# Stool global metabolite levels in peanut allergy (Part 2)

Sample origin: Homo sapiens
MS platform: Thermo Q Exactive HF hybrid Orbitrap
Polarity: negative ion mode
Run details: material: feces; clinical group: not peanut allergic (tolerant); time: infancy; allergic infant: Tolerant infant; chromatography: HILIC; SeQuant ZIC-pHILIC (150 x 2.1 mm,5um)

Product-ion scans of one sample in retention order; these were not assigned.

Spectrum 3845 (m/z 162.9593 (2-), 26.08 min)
mz,intensity
56.995,999
122.967,790
140.977,220
162.960,291
166.957,312
184.968,109

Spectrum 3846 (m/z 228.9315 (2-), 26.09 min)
mz,intensity
56.995,240
59.984,138
188.939,999
206.950,215
228.932,134

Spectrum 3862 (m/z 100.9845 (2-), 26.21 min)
mz,intensity
56.995,999
60.992,522

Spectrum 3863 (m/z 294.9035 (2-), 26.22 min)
mz,intensity
56.995,336
59.984,205
188.939,999
206.950,172
294.904,682
312.915,180

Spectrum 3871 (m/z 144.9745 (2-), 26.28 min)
mz,intensity
54.128,72
56.995,999
60.992,124
70.621,66
76.768,65
96.227,80
107.884,83
121.786,73
133.390,105
155.584,126

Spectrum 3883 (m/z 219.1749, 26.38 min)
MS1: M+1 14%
mz,intensity
76.999,6
77.101,6
107.889,7
183.812,8
183.830,7
219.176,999

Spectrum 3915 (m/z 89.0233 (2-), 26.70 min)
mz,intensity
64.421,9
70.893,6
71.013,21
77.949,7
83.546,7
87.007,15
89.023,999
96.234,12
106.174,6
107.885,8

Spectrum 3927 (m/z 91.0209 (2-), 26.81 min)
mz,intensity
59.966,121
74.990,999
75.961,53
91.021,172
93.000,679

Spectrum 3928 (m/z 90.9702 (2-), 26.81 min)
mz,intensity
59.966,113
74.990,999
75.961,48
90.970,100
93.000,703

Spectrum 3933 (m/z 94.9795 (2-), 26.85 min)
mz,intensity
76.969,999
94.980,441

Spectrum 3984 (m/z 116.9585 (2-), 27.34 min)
mz,intensity
60.992,999
72.969,309
73.028,159
79.785,44

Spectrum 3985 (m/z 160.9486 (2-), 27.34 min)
mz,intensity
60.992,999
72.969,509
116.959,275

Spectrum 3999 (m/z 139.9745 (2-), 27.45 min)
mz,intensity
73.737,906
76.948,822
76.953,852
77.035,874
84.197,947
107.881,854
107.888,855
155.627,999
159.062,909
159.077,993

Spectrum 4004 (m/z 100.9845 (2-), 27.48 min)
mz,intensity
56.995,999
60.992,495
76.973,40

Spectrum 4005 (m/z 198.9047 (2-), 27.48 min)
mz,intensity
60.992,999
154.915,543
198.905,214

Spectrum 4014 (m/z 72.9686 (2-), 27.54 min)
mz,intensity
58.938,937
76.342,792
76.401,776
77.946,912
79.835,838
83.482,999
83.487,880
83.534,794
83.592,877
87.621,789

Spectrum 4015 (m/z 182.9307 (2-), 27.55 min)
mz,intensity
56.995,178
59.984,142
60.992,583
76.976,40
77.008,41
77.028,40
138.941,999
156.951,148
182.931,440
200.941,81

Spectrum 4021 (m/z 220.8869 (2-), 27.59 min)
mz,intensity
56.995,260
59.984,269
72.969,85
155.741,12
220.887,999

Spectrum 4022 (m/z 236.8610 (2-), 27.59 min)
mz,intensity
59.984,250
60.992,58
72.969,406
130.938,32
236.861,999

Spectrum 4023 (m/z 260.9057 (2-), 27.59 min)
mz,intensity
59.984,52
60.992,999
72.969,401
116.959,957
154.915,681
160.949,382
172.925,57
198.905,486
204.913,504

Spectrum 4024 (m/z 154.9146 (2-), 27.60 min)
mz,intensity
59.984,999
72.969,900
73.836,179
77.078,168
77.942,156
80.543,153
80.599,154
84.307,154
86.362,157
133.384,190

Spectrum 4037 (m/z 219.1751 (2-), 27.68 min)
mz,intensity
76.737,7
76.771,10
76.856,7
76.893,10
83.867,7
107.887,7
121.795,7
133.401,7
155.598,10
219.176,999

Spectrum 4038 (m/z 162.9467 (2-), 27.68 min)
mz,intensity
60.992,999
61.987,103
62.996,73
72.969,77
74.967,455
118.957,222

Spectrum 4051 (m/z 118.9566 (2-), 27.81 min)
mz,intensity
58.939,50
60.992,999
62.996,61
67.882,54
74.966,192
77.944,52
86.366,60
96.229,52
107.884,52
121.792,53

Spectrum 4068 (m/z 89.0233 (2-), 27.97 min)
mz,intensity
67.845,8
70.699,9
70.703,11
70.722,9
71.013,31
76.899,8
77.947,12
87.007,24
89.023,999
107.886,8

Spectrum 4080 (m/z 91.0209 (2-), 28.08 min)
mz,intensity
59.966,114
74.990,999
75.961,44
91.021,177
93.000,692

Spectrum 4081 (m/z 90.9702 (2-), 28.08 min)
mz,intensity
59.966,114
74.990,999
75.961,46
90.970,78
93.000,697

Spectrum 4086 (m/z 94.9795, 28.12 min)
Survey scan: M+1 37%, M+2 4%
mz,intensity
76.969,999
94.980,399

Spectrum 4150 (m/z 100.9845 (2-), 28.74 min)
mz,intensity
56.995,999
60.992,463

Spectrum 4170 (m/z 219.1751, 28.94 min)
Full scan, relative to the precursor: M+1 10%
mz,intensity
107.886,9
133.066,6
219.175,999

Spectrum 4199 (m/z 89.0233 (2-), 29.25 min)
mz,intensity
70.535,7
70.582,8
70.701,7
71.012,31
76.920,7
77.947,8
80.256,8
83.998,10
87.007,25
89.023,999

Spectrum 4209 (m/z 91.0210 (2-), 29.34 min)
mz,intensity
59.966,112
74.990,999
75.961,47
91.021,162
93.000,655

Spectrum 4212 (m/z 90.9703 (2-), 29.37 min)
mz,intensity
59.966,115
74.990,999
75.961,47
90.970,109
93.000,671

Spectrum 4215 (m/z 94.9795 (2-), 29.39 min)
mz,intensity
76.969,999
94.980,424

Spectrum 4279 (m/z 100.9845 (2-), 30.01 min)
mz,intensity
56.995,999
60.992,580
